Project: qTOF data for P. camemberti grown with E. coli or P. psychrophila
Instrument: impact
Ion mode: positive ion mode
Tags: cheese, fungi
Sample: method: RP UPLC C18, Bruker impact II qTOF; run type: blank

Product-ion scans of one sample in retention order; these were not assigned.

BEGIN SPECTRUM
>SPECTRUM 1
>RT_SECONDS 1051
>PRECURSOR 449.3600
m/z: 449.360; i: 100
m/z: 226.951; i: 3
m/z: 167.992; i: 3
m/z: 447.289; i: 2
m/z: 282.952; i: 2
m/z: 447.271; i: 2
m/z: 447.343; i: 2
m/z: 447.366; i: 2
m/z: 216.923; i: 2
m/z: 379.914; i: 2
m/z: 243.940; i: 1
m/z: 311.930; i: 1
m/z: 362.927; i: 1
m/z: 244.961; i: 1
m/z: 284.811; i: 1
m/z: 447.190; i: 1
m/z: 284.908; i: 1
m/z: 263.235; i: 1
m/z: 235.138; i: 1
m/z: 308.888; i: 1
m/z: 380.892; i: 1
m/z: 446.375; i: 1
m/z: 245.229; i: 1
m/z: 381.296; i: 1
m/z: 312.972; i: 1
m/z: 244.924; i: 1
m/z: 280.894; i: 1
m/z: 446.333; i: 1
END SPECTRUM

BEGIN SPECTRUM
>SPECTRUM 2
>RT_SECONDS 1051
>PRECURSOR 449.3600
m/z: 167.994; i: 100
m/z: 90.977; i: 48
m/z: 184.890; i: 43
m/z: 116.055; i: 29
m/z: 111.045; i: 27
m/z: 186.923; i: 27
m/z: 80.947; i: 26
m/z: 145.102; i: 26
m/z: 303.192; i: 26
m/z: 124.098; i: 26
m/z: 129.991; i: 25
m/z: 85.997; i: 22
m/z: 177.883; i: 21
m/z: 362.188; i: 20
m/z: 107.965; i: 19
m/z: 71.086; i: 19
m/z: 96.089; i: 19
m/z: 140.066; i: 19
m/z: 153.071; i: 18
m/z: 87.043; i: 17
m/z: 134.984; i: 17
m/z: 201.946; i: 17
m/z: 236.062; i: 17
m/z: 119.085; i: 17
m/z: 223.124; i: 17
m/z: 170.108; i: 16
m/z: 173.077; i: 16
m/z: 315.122; i: 16
END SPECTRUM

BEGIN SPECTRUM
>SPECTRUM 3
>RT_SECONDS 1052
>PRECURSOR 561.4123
m/z: 561.411; i: 100
m/z: 127.037; i: 44
m/z: 111.042; i: 38
m/z: 156.075; i: 33
m/z: 98.034; i: 26
m/z: 199.095; i: 23
m/z: 449.287; i: 22
m/z: 186.085; i: 20
m/z: 215.089; i: 20
m/z: 377.193; i: 17
m/z: 243.122; i: 13
m/z: 112.049; i: 10
m/z: 142.061; i: 10
m/z: 171.061; i: 10
m/z: 83.010; i: 9
m/z: 95.047; i: 7
m/z: 125.057; i: 7
m/z: 337.160; i: 6
m/z: 489.317; i: 5
m/z: 188.064; i: 5
m/z: 391.208; i: 5
m/z: 378.196; i: 5
m/z: 184.889; i: 4
m/z: 68.024; i: 4
m/z: 187.088; i: 4
m/z: 218.076; i: 4
m/z: 450.290; i: 3
m/z: 128.043; i: 3
END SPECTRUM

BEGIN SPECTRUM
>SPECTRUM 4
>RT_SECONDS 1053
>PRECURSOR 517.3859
m/z: 517.386; i: 100
m/z: 405.262; i: 10
m/z: 142.060; i: 7
m/z: 333.167; i: 6
m/z: 293.136; i: 5
m/z: 112.049; i: 4
m/z: 171.062; i: 3
m/z: 199.094; i: 3
m/z: 90.977; i: 2
m/z: 406.264; i: 2
m/z: 127.036; i: 2
m/z: 83.012; i: 2
m/z: 347.184; i: 2
m/z: 98.034; i: 1
m/z: 129.988; i: 1
m/z: 155.069; i: 1
m/z: 389.230; i: 1
m/z: 334.172; i: 1
m/z: 445.292; i: 1
m/z: 158.964; i: 1
m/z: 156.073; i: 1
m/z: 80.948; i: 1
m/z: 294.139; i: 1
m/z: 348.186; i: 1
m/z: 184.889; i: 1
END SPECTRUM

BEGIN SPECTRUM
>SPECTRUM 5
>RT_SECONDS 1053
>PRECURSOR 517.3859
m/z: 517.386; i: 100
m/z: 333.168; i: 74
m/z: 112.049; i: 70
m/z: 83.010; i: 50
m/z: 405.262; i: 28
m/z: 171.063; i: 23
m/z: 155.069; i: 22
m/z: 142.059; i: 19
m/z: 293.138; i: 15
m/z: 90.977; i: 14
m/z: 184.888; i: 10
m/z: 199.098; i: 10
m/z: 334.170; i: 9
m/z: 389.231; i: 9
m/z: 98.033; i: 8
m/z: 128.039; i: 8
m/z: 347.185; i: 7
m/z: 111.041; i: 7
m/z: 348.188; i: 7
m/z: 406.273; i: 7
m/z: 127.039; i: 6
m/z: 132.987; i: 5
m/z: 68.023; i: 5
m/z: 144.042; i: 5
m/z: 71.009; i: 5
m/z: 514.437; i: 5
m/z: 84.016; i: 5
m/z: 294.140; i: 4
END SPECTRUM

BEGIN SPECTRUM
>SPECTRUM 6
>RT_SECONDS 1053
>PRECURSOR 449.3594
m/z: 449.361; i: 100
m/z: 226.952; i: 3
m/z: 282.951; i: 3
m/z: 447.288; i: 2
m/z: 216.921; i: 1
m/z: 311.927; i: 1
m/z: 243.943; i: 1
m/z: 362.925; i: 1
m/z: 107.966; i: 1
m/z: 447.369; i: 1
m/z: 281.941; i: 1
m/z: 447.213; i: 1
m/z: 381.315; i: 1
m/z: 446.312; i: 1
m/z: 149.025; i: 1
m/z: 167.995; i: 1
m/z: 421.778; i: 1
m/z: 284.814; i: 1
m/z: 214.964; i: 1
m/z: 277.915; i: 1
m/z: 379.919; i: 1
m/z: 342.041; i: 1
m/z: 185.120; i: 1
m/z: 80.947; i: 1
m/z: 101.072; i: 1
m/z: 315.192; i: 1
m/z: 447.761; i: 1
m/z: 283.879; i: 1
END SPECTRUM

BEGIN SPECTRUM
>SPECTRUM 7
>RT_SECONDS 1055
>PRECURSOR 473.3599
m/z: 184.888; i: 100
m/z: 80.947; i: 68
m/z: 129.988; i: 65
m/z: 107.966; i: 48
m/z: 225.888; i: 43
m/z: 85.998; i: 41
m/z: 132.988; i: 34
m/z: 209.093; i: 34
m/z: 289.137; i: 32
m/z: 471.382; i: 30
m/z: 247.787; i: 30
m/z: 109.101; i: 29
m/z: 124.086; i: 29
m/z: 77.038; i: 28
m/z: 184.979; i: 28
m/z: 85.964; i: 28
m/z: 183.118; i: 27
m/z: 456.214; i: 27
m/z: 260.144; i: 26
m/z: 95.048; i: 26
m/z: 98.982; i: 26
m/z: 177.013; i: 26
m/z: 470.388; i: 26
m/z: 87.043; i: 25
m/z: 333.144; i: 25
m/z: 145.101; i: 24
m/z: 165.074; i: 24
m/z: 160.082; i: 23
END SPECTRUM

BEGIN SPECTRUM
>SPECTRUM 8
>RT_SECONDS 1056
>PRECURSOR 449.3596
m/z: 90.977; i: 100
m/z: 167.992; i: 50
m/z: 80.948; i: 50
m/z: 129.986; i: 43
m/z: 337.163; i: 30
m/z: 127.036; i: 27
m/z: 158.965; i: 26
m/z: 156.079; i: 24
m/z: 171.066; i: 21
m/z: 125.056; i: 18
m/z: 215.090; i: 18
m/z: 447.293; i: 18
m/z: 89.061; i: 17
m/z: 196.018; i: 17
m/z: 79.055; i: 17
m/z: 131.089; i: 16
m/z: 184.890; i: 16
m/z: 149.021; i: 15
m/z: 210.991; i: 15
m/z: 447.329; i: 14
m/z: 91.982; i: 14
m/z: 106.952; i: 14
m/z: 310.164; i: 14
m/z: 132.989; i: 14
m/z: 98.031; i: 13
m/z: 111.043; i: 13
m/z: 145.960; i: 13
m/z: 86.004; i: 13
END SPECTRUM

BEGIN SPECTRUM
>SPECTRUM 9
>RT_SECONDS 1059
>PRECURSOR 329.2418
m/z: 329.243; i: 100
m/z: 158.965; i: 27
m/z: 90.976; i: 12
m/z: 327.183; i: 5
m/z: 327.249; i: 5
m/z: 245.883; i: 4
m/z: 190.900; i: 4
m/z: 327.141; i: 4
m/z: 327.217; i: 4
m/z: 82.945; i: 3
m/z: 286.909; i: 3
m/z: 101.071; i: 3
m/z: 284.813; i: 3
m/z: 311.293; i: 3
m/z: 207.125; i: 2
m/z: 129.989; i: 2
m/z: 242.848; i: 2
m/z: 284.123; i: 2
m/z: 304.913; i: 2
m/z: 327.107; i: 2
m/z: 91.982; i: 2
m/z: 176.976; i: 2
m/z: 327.382; i: 2
m/z: 281.174; i: 2
m/z: 263.894; i: 2
m/z: 272.152; i: 2
m/z: 281.899; i: 2
m/z: 295.196; i: 2
END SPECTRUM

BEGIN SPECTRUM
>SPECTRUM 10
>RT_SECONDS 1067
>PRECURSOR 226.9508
m/z: 90.976; i: 100
m/z: 116.973; i: 37
m/z: 118.967; i: 34
m/z: 86.941; i: 24
m/z: 126.967; i: 24
m/z: 149.110; i: 23
m/z: 67.054; i: 20
m/z: 144.079; i: 20
m/z: 159.086; i: 18
m/z: 105.056; i: 17
m/z: 110.099; i: 16
m/z: 210.083; i: 16
m/z: 133.075; i: 16
m/z: 64.035; i: 15
m/z: 98.962; i: 15
m/z: 114.960; i: 14
m/z: 148.090; i: 13
m/z: 84.946; i: 13
m/z: 59.929; i: 12
m/z: 115.970; i: 12
m/z: 120.944; i: 12
m/z: 142.082; i: 12
m/z: 104.048; i: 11
m/z: 115.060; i: 11
m/z: 130.935; i: 11
m/z: 132.072; i: 11
m/z: 141.073; i: 11
m/z: 57.935; i: 10
END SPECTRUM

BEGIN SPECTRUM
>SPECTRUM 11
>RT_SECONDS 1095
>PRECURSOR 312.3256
m/z: 312.327; i: 100
m/z: 243.942; i: 23
m/z: 226.952; i: 16
m/z: 158.964; i: 9
m/z: 242.924; i: 8
m/z: 90.976; i: 6
m/z: 107.967; i: 5
m/z: 310.308; i: 4
m/z: 310.153; i: 4
m/z: 310.143; i: 3
m/z: 129.986; i: 3
m/z: 310.216; i: 2
m/z: 244.917; i: 2
m/z: 310.195; i: 2
m/z: 157.082; i: 2
m/z: 247.086; i: 2
m/z: 281.193; i: 2
m/z: 279.121; i: 2
m/z: 145.959; i: 2
m/z: 175.958; i: 2
m/z: 176.933; i: 1
m/z: 90.989; i: 1
m/z: 264.992; i: 1
m/z: 151.153; i: 1
m/z: 229.079; i: 1
m/z: 135.000; i: 1
m/z: 174.944; i: 1
m/z: 196.141; i: 1
END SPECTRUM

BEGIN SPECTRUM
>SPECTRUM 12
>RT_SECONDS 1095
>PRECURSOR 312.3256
m/z: 72.045; i: 100
m/z: 90.976; i: 47
m/z: 107.967; i: 36
m/z: 116.108; i: 34
m/z: 270.129; i: 33
m/z: 100.075; i: 30
m/z: 173.105; i: 30
m/z: 295.139; i: 25
m/z: 299.078; i: 23
m/z: 80.949; i: 23
m/z: 266.165; i: 21
m/z: 102.091; i: 20
m/z: 228.119; i: 20
m/z: 60.079; i: 20
m/z: 108.004; i: 20
m/z: 283.124; i: 19
m/z: 157.075; i: 18
m/z: 295.066; i: 18
m/z: 258.125; i: 18
m/z: 229.098; i: 17
m/z: 265.148; i: 17
m/z: 284.139; i: 17
m/z: 130.064; i: 17
m/z: 280.109; i: 17
m/z: 297.146; i: 17
m/z: 101.086; i: 16
m/z: 148.089; i: 16
m/z: 312.326; i: 16
END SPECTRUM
